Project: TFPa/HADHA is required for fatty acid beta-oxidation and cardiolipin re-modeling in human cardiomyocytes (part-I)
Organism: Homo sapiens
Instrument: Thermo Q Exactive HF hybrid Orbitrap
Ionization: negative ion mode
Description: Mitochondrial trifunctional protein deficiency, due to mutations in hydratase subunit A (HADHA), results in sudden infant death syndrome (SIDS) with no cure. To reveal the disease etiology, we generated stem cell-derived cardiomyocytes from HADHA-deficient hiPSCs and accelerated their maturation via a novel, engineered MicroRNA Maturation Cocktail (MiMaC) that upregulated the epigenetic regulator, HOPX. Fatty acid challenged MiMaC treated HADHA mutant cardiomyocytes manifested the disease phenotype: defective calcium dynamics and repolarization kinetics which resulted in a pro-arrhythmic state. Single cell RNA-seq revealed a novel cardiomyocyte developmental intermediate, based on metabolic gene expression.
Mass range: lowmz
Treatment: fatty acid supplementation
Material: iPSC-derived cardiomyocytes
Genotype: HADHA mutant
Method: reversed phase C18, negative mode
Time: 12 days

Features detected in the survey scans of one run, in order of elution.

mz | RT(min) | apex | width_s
481.331 | 8.68 | 1.7e5 | 7
368.247 | 8.69 | 3.7e5 | 13
119.946 | 8.70 | 2.5e5 | 9
270.975 | 8.70 | 1.6e5 | 11
115.919 | 8.70 | 8.8e5 | 5
220.020 | 8.70 | 1.9e5 | 12
122.035 | 8.70 | 1.8e5 | 30
158.938 | 8.70 | 1.7e5 | 2
680.657 | 8.71 | 4.3e5 | 4
694.673 | 8.71 | 4.3e5 | 4
750.504 | 8.71 | 3.7e5 | 5
736.684 | 8.71 | 2.1e5 | 3
722.667 | 8.71 | 1.7e5 | 3
712.640 | 8.71 | 1.4e5 | 3
143.990 | 8.71 | 1.3e5 | 7
212.016 | 8.72 | 7.6e5 | 11
739.659 | 8.72 | 1.5e5 | 3
699.981 | 8.72 | 1.5e5 | 4
508.350 | 8.72 | 1.4e5 | 8
212.052 | 8.72 | 1.4e5 | 7
211.228 | 8.73 | 2.0e5 | 5
212.926 | 8.73 | 1.9e5 | 5
212.086 | 8.74 | 9.8e5 | 104
129.975 | 8.75 | 1.3e5 | 2
212.134 | 8.76 | 6.2e5 | 3
134.893 | 8.76 | 1.0e6 | 2
212.097 | 8.77 | 1.5e5 | 13
712.488 | 8.78 | 5.4e5 | 5
136.891 | 8.78 | 2.6e5 | 4
805.625 | 8.79 | 2.5e5 | 12
820.643 | 8.79 | 2.5e5 | 10
777.594 | 8.79 | 2.3e5 | 11
341.128 | 8.79 | 1.4e5 | 10
294.179 | 8.79 | 1.4e5 | 11
763.578 | 8.79 | 1.5e5 | 11
302.089 | 8.81 | 3.5e5 | 16
383.175 | 8.81 | 1.8e5 | 15
909.699 | 8.81 | 1.6e5 | 4
212.090 | 8.82 | 3.2e5 | 7
211.227 | 8.82 | 1.9e5 | 4
212.927 | 8.82 | 1.9e5 | 4
577.415 | 8.82 | 1.7e5 | 11
806.627 | 8.83 | 1.9e5 | 11
473.283 | 8.83 | 1.8e5 | 12
212.020 | 8.84 | 7.9e5 | 3
215.899 | 8.84 | 1.5e5 | 8
605.447 | 8.84 | 1.5e5 | 7
212.059 | 8.85 | 4.1e5 | 78
212.093 | 8.85 | 2.5e5 | 4
339.233 | 8.85 | 1.4e5 | 12
212.128 | 8.86 | 6.5e5 | 9
740.009 | 8.86 | 2.3e5 | 4
739.507 | 8.87 | 5.4e5 | 7
369.159 | 8.87 | 1.4e5 | 5
114.935 | 8.88 | 2.6e5 | 26
256.083 | 8.88 | 1.4e5 | 10
891.680 | 8.88 | 1.3e5 | 9
738.504 | 8.89 | 9.9e5 | 7
142.040 | 8.89 | 1.8e5 | 15
212.096 | 8.90 | 1.6e5 | 5
212.056 | 8.90 | 2.9e5 | 11
208.353 | 8.90 | 1.4e5 | 9
136.891 | 8.91 | 2.4e5 | 5
211.227 | 8.92 | 2.1e5 | 4
212.927 | 8.92 | 2.1e5 | 3
212.090 | 8.93 | 4.0e5 | 19
212.084 | 8.96 | 9.2e5 | 91
208.350 | 8.96 | 1.6e5 | 7
215.899 | 8.96 | 1.6e5 | 4
212.017 | 8.97 | 8.1e5 | 20
101.932 | 8.97 | 4.8e5 | 2
116.927 | 8.98 | 6.8e5 | 9
795.596 | 8.98 | 1.5e5 | 3
239.059 | 8.98 | 1.4e5 | 6
115.919 | 8.99 | 1.0e6 | 5
394.263 | 8.99 | 7.7e5 | 20
508.350 | 8.99 | 1.7e5 | 5
469.266 | 8.99 | 1.4e5 | 4
129.975 | 8.99 | 1.4e5 | 13
123.055 | 8.99 | 1.3e5 | 4
291.008 | 9.00 | 1.7e5 | 11
158.938 | 9.00 | 1.5e5 | 9
218.006 | 9.01 | 2.2e5 | 45
156.990 | 9.01 | 1.3e5 | 5
119.946 | 9.02 | 3.4e5 | 9
112.984 | 9.04 | 9.4e5 | 7
212.130 | 9.04 | 7.7e5 | 6
751.511 | 9.04 | 1.8e5 | 4
116.927 | 9.04 | 7.2e5 | 4
245.068 | 9.05 | 1.3e5 | 14
115.919 | 9.07 | 1.1e6 | 3
243.953 | 9.07 | 1.8e5 | 9
121.943 | 9.07 | 1.3e5 | 7
143.990 | 9.08 | 1.8e5 | 14
136.050 | 9.08 | 1.3e5 | 2
713.495 | 9.09 | 3.4e5 | 6
369.159 | 9.10 | 1.4e5 | 5
700.487 | 9.10 | 1.4e5 | 4
212.133 | 9.12 | 6.6e5 | 3
134.894 | 9.12 | 5.0e5 | 5
